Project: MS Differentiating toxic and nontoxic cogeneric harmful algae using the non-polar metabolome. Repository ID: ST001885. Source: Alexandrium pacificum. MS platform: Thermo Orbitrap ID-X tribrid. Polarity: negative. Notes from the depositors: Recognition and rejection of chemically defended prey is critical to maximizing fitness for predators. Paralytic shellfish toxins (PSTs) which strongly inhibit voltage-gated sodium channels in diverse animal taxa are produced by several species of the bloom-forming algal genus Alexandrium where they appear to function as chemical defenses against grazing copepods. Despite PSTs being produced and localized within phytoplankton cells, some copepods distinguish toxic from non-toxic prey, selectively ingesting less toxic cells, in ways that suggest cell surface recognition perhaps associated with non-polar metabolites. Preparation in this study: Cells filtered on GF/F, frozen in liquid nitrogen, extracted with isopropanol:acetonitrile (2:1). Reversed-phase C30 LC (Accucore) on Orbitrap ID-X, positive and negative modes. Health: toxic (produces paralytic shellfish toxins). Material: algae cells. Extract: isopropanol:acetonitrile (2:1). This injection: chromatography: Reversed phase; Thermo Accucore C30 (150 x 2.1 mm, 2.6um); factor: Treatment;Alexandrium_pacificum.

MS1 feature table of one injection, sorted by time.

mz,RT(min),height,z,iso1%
495.370,2.15,8.0e5,1,34
451.343,2.15,7.9e5,-,-
639.388,2.15,6.9e5,1,50
719.257,2.15,6.9e5,1,37
753.404,2.15,6.7e5,1,56
852.478,2.15,6.2e5,-,-
865.463,2.15,6.1e5,1,26
609.437,2.15,5.2e5,1,43
429.286,2.15,5.1e5,-,-
479.375,2.15,5.1e5,1,42
868.459,2.15,5.1e5,1,66
565.410,2.15,4.7e5,1,42
845.472,2.15,4.6e5,1,47
703.389,2.15,4.6e5,1,62
863.447,2.15,4.4e5,-,-
669.184,2.15,3.7e5,-,-
655.442,2.15,3.7e5,-,-
413.364,2.15,3.6e5,-,-
611.416,2.15,3.6e5,-,-
384.275,2.15,3.5e5,-,-
621.437,2.15,3.4e5,-,-
625.432,2.15,3.4e5,-,-
637.432,2.15,3.2e5,1,43
1005.507,2.15,3.2e5,-,-
535.402,2.15,3.2e5,-,-
667.443,2.15,3.1e5,-,-
465.305,2.15,3.0e5,-,-
571.421,2.15,2.9e5,-,-
969.504,2.15,2.9e5,-,-
323.259,2.15,2.6e5,-,-
695.474,2.15,2.6e5,-,-
515.303,2.15,2.5e5,-,-
623.416,2.15,2.4e5,-,-
385.238,2.15,2.4e5,-,-
727.500,2.15,2.3e5,-,-
676.916,2.15,2.1e5,-,-
877.462,2.15,2.1e5,-,-
677.463,2.15,1.8e5,-,-
551.360,2.15,1.6e5,-,-
769.511,2.15,1.5e5,-,-
787.410,2.15,1.5e5,-,-
459.348,2.15,1.4e5,-,-
838.451,2.16,9.1e5,-,-
509.386,2.16,9.0e5,-,-
553.412,2.16,7.5e5,1,33
851.471,2.16,7.1e5,-,-
595.421,2.16,5.7e5,1,42
353.306,2.16,5.6e5,-,-
579.426,2.16,5.3e5,-,-
705.404,2.16,5.1e5,1,54
527.397,2.16,5.1e5,1,33
748.369,2.16,4.9e5,-,-
551.397,2.16,4.7e5,-,-
569.405,2.16,4.6e5,-,-
795.422,2.16,3.2e5,-,-
521.386,2.16,2.9e5,-,-
599.416,2.16,2.8e5,-,-
451.380,2.16,2.1e5,-,-
637.372,2.16,2.1e5,-,-
725.485,2.16,2.1e5,-,-
558.192,2.16,2.1e5,-,-
813.410,2.16,2.0e5,-,-
751.500,2.16,2.0e5,-,-
723.505,2.16,1.7e5,-,-
540.436,2.16,1.7e5,-,-
605.442,2.16,1.7e5,-,-
739.537,2.16,1.6e5,-,-
649.468,2.16,1.5e5,-,-
325.184,2.17,9.5e5,-,-
485.385,2.17,8.3e5,-,-
425.364,2.17,5.6e5,-,-
471.370,2.17,4.9e5,-,-
653.463,2.17,4.2e5,1,52
723.399,2.17,3.4e5,-,-
727.389,2.17,3.0e5,1,55
653.427,2.17,2.8e5,-,-
788.495,2.17,2.6e5,-,-
548.382,2.17,2.5e5,-,-
607.421,2.17,2.5e5,-,-
765.410,2.17,2.2e5,-,-
966.541,2.17,2.1e5,1,57
529.318,2.17,1.9e5,-,-
640.451,2.17,1.9e5,-,-
463.343,2.17,1.8e5,-,-
538.384,2.17,1.4e5,-,-
639.411,2.17,1.4e5,-,-
755.419,2.18,9.6e5,1,50
564.344,2.18,8.8e5,1,27
497.295,2.18,6.1e5,-,-
583.315,2.18,5.1e5,-,-
395.263,2.18,5.0e5,-,-
499.401,2.18,3.8e5,-,-
475.268,2.18,3.3e5,-,-
355.321,2.18,3.2e5,-,-
724.911,2.18,3.1e5,-,-
585.437,2.18,2.7e5,-,-
665.463,2.18,2.6e5,-,-
1006.510,2.18,2.5e5,-,-
527.301,2.18,2.4e5,-,-
505.354,2.18,2.4e5,-,-
499.201,2.18,2.3e5,-,-
735.400,2.18,2.2e5,-,-
635.453,2.18,2.0e5,-,-
970.508,2.18,2.0e5,-,-
693.458,2.18,1.9e5,-,-
483.406,2.18,1.7e5,-,-
511.329,2.18,1.7e5,-,-
989.512,2.19,7.8e5,1,72
961.517,2.19,5.8e5,1,55
367.264,2.19,5.2e5,-,-
379.252,2.19,5.0e5,-,-
748.869,2.19,3.2e5,-,-
918.990,2.19,2.8e5,-,-
627.354,2.19,2.6e5,-,-
742.430,2.19,1.7e5,-,-
543.428,2.19,1.7e5,-,-
503.315,2.19,1.7e5,-,-
767.426,2.19,6.6e5,-,-
725.377,2.19,5.7e5,2,123
667.168,2.19,4.8e5,1,66
449.268,2.19,3.6e5,-,-
413.339,2.19,3.4e5,-,-
655.388,2.19,2.7e5,-,-
459.312,2.19,2.0e5,-,-
401.143,2.20,6.6e5,1,22
560.380,2.20,5.5e5,-,-
909.409,2.20,4.9e5,-,-
562.323,2.20,4.4e5,-,-
1726.069,2.20,4.4e5,1,91
777.456,2.20,2.5e5,-,-
369.207,2.20,2.5e5,-,-
539.233,2.20,2.0e5,-,-
1680.062,2.20,1.6e5,1,102
301.217,2.21,8.0e5,-,-
847.452,2.21,3.5e5,1,46
711.231,2.21,2.6e5,-,-
344.080,2.21,2.4e5,-,-
852.466,2.21,2.1e5,-,-
674.412,2.21,1.5e5,-,-
1565.962,2.21,1.5e5,-,-
172.830,2.22,6.9e5,-,-
703.338,2.22,6.4e5,1,36
563.343,2.22,6.2e5,-,-
1415.784,2.22,4.0e5,1,67
383.259,2.22,3.8e5,-,-
1432.811,2.22,3.8e5,-,-
489.278,2.22,3.5e5,1,51
855.478,2.22,3.3e5,-,-
768.429,2.22,3.1e5,-,-
302.221,2.22,2.8e5,-,-
200.859,2.22,1.8e5,-,-
373.010,2.22,1.6e5,-,-
889.499,2.22,1.5e5,-,-
168.836,2.23,9.1e5,-,-
404.302,2.23,7.4e5,-,-
708.888,2.23,6.9e5,2,67
552.332,2.23,6.8e5,-,-
667.403,2.23,4.8e5,1,43
483.301,2.23,3.7e5,-,-
1710.108,2.23,3.4e5,1,113
527.327,2.23,3.4e5,-,-
174.829,2.23,3.0e5,-,-
339.232,2.23,2.9e5,-,-
839.441,2.23,2.9e5,-,-
667.362,2.23,2.9e5,-,-
609.331,2.23,2.7e5,-,-
789.381,2.23,2.5e5,-,-
358.296,2.23,2.3e5,-,-
795.457,2.23,2.2e5,-,-
174.828,2.23,2.2e5,-,-
725.427,2.23,1.7e5,-,-
749.414,2.23,1.5e5,-,-
816.512,2.24,8.1e5,1,66
853.478,2.24,7.3e5,-,-
355.285,2.24,6.7e5,1,22
926.600,2.24,6.5e5,1,72
657.404,2.24,6.0e5,-,-
394.273,2.24,5.4e5,-,-
401.268,2.24,5.3e5,-,-
493.358,2.24,4.6e5,-,-
1756.115,2.24,4.3e5,1,116
699.195,2.24,3.5e5,1,59
439.262,2.24,3.3e5,-,-
172.832,2.24,3.2e5,-,-
375.148,2.24,3.1e5,-,-
453.195,2.24,3.0e5,-,-
835.477,2.24,2.9e5,-,-
603.430,2.24,2.7e5,-,-
818.543,2.24,2.6e5,-,-
939.130,2.24,2.6e5,-,-
765.381,2.24,2.5e5,-,-
803.472,2.24,2.5e5,-,-
891.515,2.24,2.0e5,-,-
427.379,2.24,1.7e5,-,-
435.348,2.24,1.6e5,-,-
658.372,2.25,9.3e5,1,25
703.145,2.25,6.1e5,1,41
277.218,2.25,5.4e5,-,-
378.142,2.25,4.8e5,-,-
797.473,2.25,4.3e5,1,50
